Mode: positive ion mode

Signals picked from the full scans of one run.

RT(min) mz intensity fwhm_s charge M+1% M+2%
0.71 256.939 6.4e1 2 - - -
0.71 416.864 6.1e1 2 - - -
0.72 140.962 3.1e2 5 - - -
0.72 200.973 2.8e2 4 - - -
0.72 114.988 1.5e2 4 - - -
0.72 214.915 1.2e2 3 - - -
0.72 410.922 6.4e1 3 - - -
0.77 510.779 2.6e2 3 - - -
0.77 426.819 1.9e2 3 - - -
0.77 680.701 8.5e1 3 - - -
0.77 981.548 6.7e1 3 - - -
0.78 358.833 2.0e2 3 - - -
0.78 276.872 1.8e2 3 - - -
0.78 846.625 1.5e2 4 - - -
0.78 762.664 1.4e2 3 - - -
0.78 678.705 1.3e2 4 - - -
0.78 594.743 1.2e2 3 - - -
0.78 930.587 1.2e2 4 - - -
0.78 1100.507 1.1e2 3 1 39 -
0.78 1014.547 1.1e2 3 - - -
0.78 764.661 8.7e1 3 - - -
0.78 914.601 8.6e1 3 - - -
0.78 1107.488 6.9e1 2 1 104 -
0.78 1166.471 6.3e1 3 - - -
0.79 206.880 1.9e3 3 - - -
0.79 292.846 1.2e3 3 - - -
0.79 526.753 6.9e2 4 1 8 51
0.79 274.873 6.7e2 4 - - -
0.79 442.793 5.4e2 4 - - -
0.79 190.912 2.3e2 4 - - -
0.79 862.599 2.1e2 3 - - -
0.79 374.806 2.0e2 3 - - -
0.79 546.726 1.6e2 2 - - -
0.79 864.595 1.5e2 3 - - -
0.79 1030.518 1.3e2 2 - - -
0.79 696.674 1.3e2 3 - - -
0.79 1116.486 1.3e2 3 - - -
0.79 1016.543 1.0e2 3 - - -
0.79 530.749 7.8e1 4 - - -
0.79 1034.527 7.5e1 3 - - -
0.79 542.725 1.3e3 3 - - -
0.79 122.922 1.2e3 4 - - -
0.79 458.766 1.0e3 3 - - -
0.79 208.884 6.6e2 3 - - -
0.79 460.765 4.7e2 3 - - -
0.79 444.792 2.5e2 4 - - -
0.79 124.923 2.2e2 3 - - -
0.79 626.692 2.1e2 3 - - -
0.79 291.852 1.8e2 3 - - -
0.79 946.561 1.7e2 2 - - -
0.79 948.559 1.6e2 3 - - -
0.79 794.616 1.6e2 2 - - -
0.79 294.845 1.6e2 3 - - -
0.79 878.576 1.4e2 2 - - -
0.79 796.610 1.4e2 3 - - -
0.79 628.688 1.3e2 3 - - -
0.79 616.671 1.3e2 2 - - -
0.79 716.608 1.2e2 2 - - -
0.79 712.645 1.2e2 3 - - -
0.79 880.574 1.1e2 3 - - -
0.79 543.736 1.1e2 3 - - -
0.79 718.606 1.1e2 3 - - -
0.79 376.807 1.0e2 2 - - -
0.79 1082.516 1.0e2 2 - - -
0.79 360.831 7.2e1 2 - - -
0.79 990.533 6.1e1 2 - - -
0.79 982.556 5.9e1 3 - - -
0.81 208.972 1.1e3 2 - - -
0.82 171.017 2.8e2 2 - - -
0.82 212.848 2.4e2 3 - - -
0.82 222.028 1.7e2 2 - - -
0.82 105.111 1.1e2 2 - - -
0.82 214.847 6.6e1 3 - - -
0.83 184.073 1.2e2 3 - - -
0.84 104.104 4.6e2 5 - - -
0.85 186.018 9.0e1 2 - - -
0.85 148.057 5.6e2 3 - - -
0.85 130.047 4.2e2 4 1 12 -
0.85 104.071 7.0e1 2 - - -
0.86 102.053 1.3e2 4 - - -
0.87 147.076 2.9e2 5 - - -
0.87 215.018 1.1e2 3 - - -
0.88 219.027 1.1e2 4 - - -
0.90 455.112 3.0e2 3 1 23 -
0.90 138.053 3.8e2 3 - - -
0.92 263.014 5.4e2 7 1 10 10
0.92 293.062 4.9e2 2 - - -
0.92 116.068 3.5e2 2 - - -
0.92 247.042 1.8e2 4 - - -
0.94 1189.417 7.9e1 3 - - -
0.94 161.093 7.6e1 4 - - -
0.94 271.082 6.2e1 3 - - -
0.95 543.126 1.0e3 3 1 24 15
0.95 348.068 4.7e2 3 - - -
0.95 343.121 3.9e2 2 - - -
0.95 127.038 3.0e2 3 - - -
0.95 145.050 2.0e2 3 - - -
0.95 527.155 1.4e2 4 - - -
0.95 163.060 1.1e2 3 - - -
0.95 326.114 1.1e2 2 - - -
